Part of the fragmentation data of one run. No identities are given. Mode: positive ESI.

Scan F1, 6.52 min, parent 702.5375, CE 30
[73.047 978 | 89.060 23 | 91.058 256 | 147.065 21 | 149.045 264 | 167.055 98 | 221.084 31 | 223.063 499 | 225.042 167 | 239.094 25 | 266.998 128 | 268.978 75 | 281.051 235 | 285.009 572 | 286.010 26 | 297.082 22 | 299.061 408 | 324.985 37 | 341.017 321 | 355.069 999 | 356.069 49 | 359.028 525 | 371.100 29 | 384.325 24 | 385.328 25 | 429.087 37]

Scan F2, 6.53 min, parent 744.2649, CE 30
[58.066 53 | 59.061 426 | 60.056 300 | 60.081 999 | 80.034 28 | 91.058 53 | 95.958 32 | 117.871 29 | 147.031 33 | 272.163 32 | 285.010 43 | 300.773 41 | 344.978 43 | 419.421 33 | 433.158 34 | 447.913 41 | 652.874 32 | 681.067 37 | 726.071 38]

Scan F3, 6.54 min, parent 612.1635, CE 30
[61.990 117 | 73.047 197 | 91.058 264 | 223.063 429 | 225.042 188 | 281.051 177 | 285.009 184 | 299.061 999 | 355.069 655 | 431.696 120 | 436.782 93 | 467.417 98 | 475.295 111]

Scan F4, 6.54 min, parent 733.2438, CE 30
[58.994 640 | 82.058 602 | 89.060 867 | 119.017 625 | 136.051 609 | 147.036 584 | 175.218 655 | 356.156 641 | 406.799 673 | 410.421 775 | 700.273 999]

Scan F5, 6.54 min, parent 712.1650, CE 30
[73.047 653 | 91.058 877 | 99.870 480 | 167.055 457 | 239.095 714 | 284.185 489 | 366.685 501 | 410.120 478 | 544.388 494 | 700.294 532 | 712.161 999]

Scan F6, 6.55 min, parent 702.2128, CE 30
[73.047 998 | 89.060 23 | 91.058 222 | 149.045 298 | 167.055 108 | 221.085 38 | 223.063 540 | 225.042 155 | 227.022 25 | 266.998 132 | 268.977 79 | 281.050 269 | 285.009 542 | 297.082 31 | 299.061 414 | 324.987 34 | 341.017 356 | 355.069 999 | 359.027 579 | 359.052 27 | 371.101 28 | 384.326 42 | 385.328 22 | 429.089 47]

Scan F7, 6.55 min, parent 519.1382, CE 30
[68.945 23 | 73.047 201 | 91.058 259 | 114.073 28 | 117.107 24 | 124.091 27 | 149.045 272 | 167.055 431 | 200.097 25 | 209.102 24 | 214.189 71 | 214.201 51 | 221.084 41 | 223.063 45 | 225.042 53 | 239.095 86 | 281.050 133 | 299.061 999 | 344.975 193 | 359.028 77 | 415.037 34 | 461.200 30]

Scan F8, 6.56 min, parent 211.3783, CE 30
[77.005 291 | 82.916 325 | 105.004 647 | 105.034 615 | 121.906 300 | 128.019 999 | 131.936 351 | 147.050 481 | 149.060 987 | 154.094 359 | 169.034 385 | 202.061 343]

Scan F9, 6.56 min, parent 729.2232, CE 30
[85.961 718 | 166.070 719 | 200.968 656 | 289.001 766 | 301.766 677 | 441.366 896 | 490.436 895 | 532.314 824 | 578.258 865 | 585.297 854 | 601.558 999]

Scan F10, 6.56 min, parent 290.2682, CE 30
[83.930 86 | 108.939 77 | 137.833 75 | 139.066 91 | 149.961 79 | 199.033 104 | 211.839 770 | 242.247 339 | 266.998 482 | 290.268 999]

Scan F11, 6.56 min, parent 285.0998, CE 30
[97.076 300 | 133.027 69 | 135.977 78 | 136.163 72 | 146.152 84 | 152.013 73 | 153.133 65 | 189.102 251 | 199.803 89 | 213.951 368 | 214.128 77 | 225.042 483 | 243.084 183 | 268.978 999 | 270.957 208]

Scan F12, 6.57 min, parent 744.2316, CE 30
[53.020 41 | 59.006 46 | 59.061 529 | 60.056 357 | 60.081 999 | 68.966 44 | 73.047 49 | 91.058 61 | 105.018 39 | 105.070 44 | 141.021 43 | 204.183 47 | 359.028 45 | 377.280 42 | 384.324 51 | 404.314 42 | 610.325 44 | 710.875 44]

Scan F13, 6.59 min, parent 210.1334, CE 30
[59.050 138 | 64.079 159 | 75.004 145 | 76.937 148 | 86.013 133 | 90.893 128 | 118.895 145 | 158.826 134 | 168.076 999 | 174.972 189 | 193.133 222]

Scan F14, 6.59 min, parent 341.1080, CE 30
[73.047 42 | 91.058 59 | 281.051 160 | 299.061 999]

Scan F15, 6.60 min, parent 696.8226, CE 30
[51.992 58 | 59.964 58 | 210.100 139 | 210.113 999 | 241.829 67 | 256.025 63 | 409.227 67 | 643.302 67]

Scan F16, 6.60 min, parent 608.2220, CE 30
[76.947 84 | 89.060 149 | 91.057 108 | 157.100 79 | 164.976 80 | 210.095 999 | 210.109 411 | 210.118 141 | 219.028 87 | 223.912 94 | 225.043 510 | 233.827 94 | 277.108 116 | 295.789 89]

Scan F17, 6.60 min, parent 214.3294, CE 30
[71.062 262 | 119.965 254 | 150.892 273 | 154.086 293 | 191.024 999]

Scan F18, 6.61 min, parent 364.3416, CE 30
[63.924 214 | 89.060 999 | 114.143 195 | 151.096 657 | 192.796 242 | 218.825 210 | 250.796 206 | 285.044 208]

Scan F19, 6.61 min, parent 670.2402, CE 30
[72.073 213 | 73.047 769 | 75.934 176 | 85.096 192 | 91.058 999 | 123.076 186 | 149.045 261 | 167.055 418 | 225.043 291 | 239.095 278 | 285.009 274 | 343.417 205 | 345.683 210 | 355.068 445 | 359.028 535 | 361.025 388 | 362.026 349 | 384.756 245 | 540.677 219 | 589.825 200 | 627.837 200]

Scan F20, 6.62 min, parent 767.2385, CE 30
[83.061 999 | 149.098 28 | 171.210 31 | 183.777 29 | 213.966 83 | 213.979 65 | 304.994 29 | 314.128 25 | 384.334 30 | 448.292 28 | 755.181 33]

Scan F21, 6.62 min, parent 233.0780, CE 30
[69.069 98 | 196.991 110 | 211.206 263 | 211.219 999 | 233.078 459]

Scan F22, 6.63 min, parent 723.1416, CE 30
[64.003 806 | 90.032 812 | 176.838 796 | 333.102 903 | 415.978 889 | 509.533 837 | 643.186 925 | 668.198 999]

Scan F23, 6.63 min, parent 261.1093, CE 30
[51.923 26 | 58.982 34 | 62.057 34 | 173.081 33 | 182.934 31 | 196.821 29 | 210.219 59 | 210.231 460 | 261.109 999]

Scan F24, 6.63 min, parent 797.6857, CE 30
[96.086 27 | 97.076 999 | 110.072 27 | 111.918 25 | 193.920 33 | 209.926 30 | 256.747 28 | 441.258 27 | 461.541 28 | 463.171 34 | 699.516 53 | 758.333 29]

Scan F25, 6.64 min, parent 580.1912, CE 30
[73.047 156 | 91.058 186 | 103.897 92 | 120.955 114 | 167.055 151 | 178.139 121 | 186.076 121 | 211.930 999 | 221.168 111 | 225.043 311 | 249.079 171 | 299.061 817 | 382.757 101 | 520.009 106]

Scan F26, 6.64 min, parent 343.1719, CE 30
[58.961 126 | 61.985 117 | 91.951 123 | 99.047 124 | 105.034 547 | 136.100 123 | 163.075 804 | 163.171 117 | 211.907 236 | 211.919 999 | 241.067 178 | 283.114 242 | 285.009 180 | 301.059 669 | 301.125 199 | 339.065 129 | 340.991 121 | 343.172 464]

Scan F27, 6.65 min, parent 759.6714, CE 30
[59.061 999 | 60.992 33 | 74.097 81 | 78.068 32 | 91.955 38 | 120.994 32 | 161.210 32 | 184.023 32 | 195.142 37 | 232.190 30 | 271.058 32 | 363.221 37 | 495.603 42 | 649.751 38 | 699.401 51]

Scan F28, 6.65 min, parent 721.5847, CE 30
[83.004 95 | 244.011 101 | 272.214 109 | 272.233 82 | 273.263 94 | 365.101 85 | 442.455 96 | 609.193 94 | 699.387 139 | 721.583 999]

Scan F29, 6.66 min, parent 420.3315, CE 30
[57.071 105 | 60.076 64 | 61.998 93 | 71.086 82 | 161.861 67 | 171.138 999 | 171.216 71 | 259.268 73 | 272.158 65 | 367.917 69]

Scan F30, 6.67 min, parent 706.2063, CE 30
[61.993 341 | 73.047 819 | 76.005 305 | 84.069 326 | 88.915 353 | 91.058 999 | 93.055 309 | 108.978 312 | 154.055 380 | 167.055 384 | 219.256 368 | 223.063 413 | 287.006 359 | 290.319 417 | 358.067 781 | 359.065 485 | 361.024 507 | 699.456 622]

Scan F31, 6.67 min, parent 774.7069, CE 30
[56.059 48 | 74.097 999 | 149.012 48 | 161.796 48 | 375.033 56 | 384.325 195 | 424.100 58 | 600.574 50 | 699.483 58]

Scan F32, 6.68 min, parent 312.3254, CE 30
[62.042 38 | 67.963 31 | 74.097 47 | 133.026 43 | 144.917 35 | 170.851 35 | 179.865 31 | 271.151 144 | 312.325 999]

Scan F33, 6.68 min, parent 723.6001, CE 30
[61.991 8 | 124.123 6 | 236.146 6 | 277.242 5 | 379.744 6 | 699.225 11 | 723.599 999]

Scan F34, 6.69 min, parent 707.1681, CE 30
[64.060 482 | 72.067 569 | 73.047 734 | 91.058 999 | 134.177 569 | 180.143 585 | 193.994 540 | 229.767 620 | 307.766 667 | 392.000 657 | 632.447 592 | 642.315 621 | 699.619 826 | 707.166 961]

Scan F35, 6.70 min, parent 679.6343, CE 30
[79.933 152 | 100.112 999 | 264.989 181 | 333.804 169 | 381.382 819 | 397.379 851 | 661.617 241]

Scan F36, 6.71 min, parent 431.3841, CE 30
[51.042 286 | 73.047 999 | 78.082 286 | 91.058 947 | 192.891 320 | 274.065 379 | 277.069 283 | 285.125 344 | 302.025 283 | 344.976 421]

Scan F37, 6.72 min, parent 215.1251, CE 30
[81.876 60 | 85.020 66 | 93.052 63 | 99.042 96 | 132.090 72 | 154.098 59 | 194.201 59 | 215.125 999]

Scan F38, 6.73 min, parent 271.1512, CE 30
[99.852 34 | 120.148 33 | 175.148 35 | 189.101 33 | 211.094 115 | 222.782 35 | 229.104 201 | 233.119 38 | 271.151 999]

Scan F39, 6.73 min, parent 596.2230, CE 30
[83.068 343 | 91.058 400 | 161.892 392 | 167.055 505 | 299.060 999 | 312.321 372 | 344.977 379 | 391.878 369]

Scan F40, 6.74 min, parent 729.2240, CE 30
[50.958 667 | 179.938 593 | 187.042 632 | 201.912 738 | 384.327 999 | 405.842 655]

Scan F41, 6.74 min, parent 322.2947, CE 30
[57.070 113 | 59.091 113 | 89.060 391 | 138.093 124 | 265.799 131 | 281.050 167 | 289.030 117 | 290.061 114 | 299.061 999]

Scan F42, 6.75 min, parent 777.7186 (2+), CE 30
[122.317 283 | 133.086 775 | 214.332 660 | 223.063 342 | 251.290 297 | 264.789 300 | 285.010 349 | 301.159 321 | 302.546 631 | 302.567 999 | 355.070 519 | 356.070 799 | 359.028 567 | 381.383 366 | 645.628 839 | 699.366 466 | 732.522 343 | 769.206 368]

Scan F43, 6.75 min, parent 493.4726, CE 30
[61.997 227 | 69.045 849 | 73.099 155 | 122.895 177 | 131.859 167 | 173.957 160 | 286.890 199 | 393.195 180 | 399.184 162 | 437.056 185 | 493.472 999]

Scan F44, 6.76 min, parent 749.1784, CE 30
[63.072 592 | 162.891 470 | 195.052 529 | 312.784 603 | 349.095 613 | 384.323 632 | 385.331 999 | 414.833 519 | 415.201 569 | 577.465 520 | 633.054 588 | 706.909 531]

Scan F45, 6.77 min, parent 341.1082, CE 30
[132.912 65 | 208.904 69 | 213.954 362 | 281.052 195 | 299.061 999]

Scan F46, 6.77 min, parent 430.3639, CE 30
[64.078 200 | 73.047 309 | 91.058 289 | 121.924 176 | 134.887 171 | 210.993 192 | 211.006 999 | 211.023 785 | 211.047 239 | 324.775 172 | 327.296 185 | 338.233 223 | 360.029 191 | 397.280 211]

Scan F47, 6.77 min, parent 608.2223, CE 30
[92.923 95 | 96.032 110 | 211.989 286 | 212.002 531 | 225.042 999 | 227.022 126 | 277.111 285 | 355.069 212 | 380.673 135 | 525.406 119]

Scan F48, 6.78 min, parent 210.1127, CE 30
[60.027 138 | 76.048 150 | 81.078 166 | 124.026 179 | 138.974 150 | 156.196 174 | 160.923 149 | 168.076 999 | 210.112 232]

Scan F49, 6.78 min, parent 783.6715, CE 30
[70.909 25 | 83.061 999 | 204.242 26 | 224.023 27 | 335.258 32 | 384.326 152 | 401.352 54 | 774.306 26]

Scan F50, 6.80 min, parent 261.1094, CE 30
[60.000 20 | 96.060 20 | 173.080 26 | 191.107 22 | 210.228 355 | 261.109 999]

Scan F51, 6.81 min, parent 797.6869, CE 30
[67.092 23 | 97.076 999 | 108.070 21 | 213.819 107 | 370.762 23 | 434.077 24 | 708.191 25 | 718.648 24]

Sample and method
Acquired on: Thermo Q Exactive HF-X Orbitrap
Study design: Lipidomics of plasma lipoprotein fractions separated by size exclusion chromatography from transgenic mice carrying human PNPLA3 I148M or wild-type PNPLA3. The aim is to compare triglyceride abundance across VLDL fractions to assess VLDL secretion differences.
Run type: pooled QC
Method: reversed phase C30, polarity switching
This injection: chromatography: Reversed phase; Thermo Accucore C30 (150 x 2.1 mm, 2.6 µm); material: Blood (plasma); sec fraction: QC Pool
Title: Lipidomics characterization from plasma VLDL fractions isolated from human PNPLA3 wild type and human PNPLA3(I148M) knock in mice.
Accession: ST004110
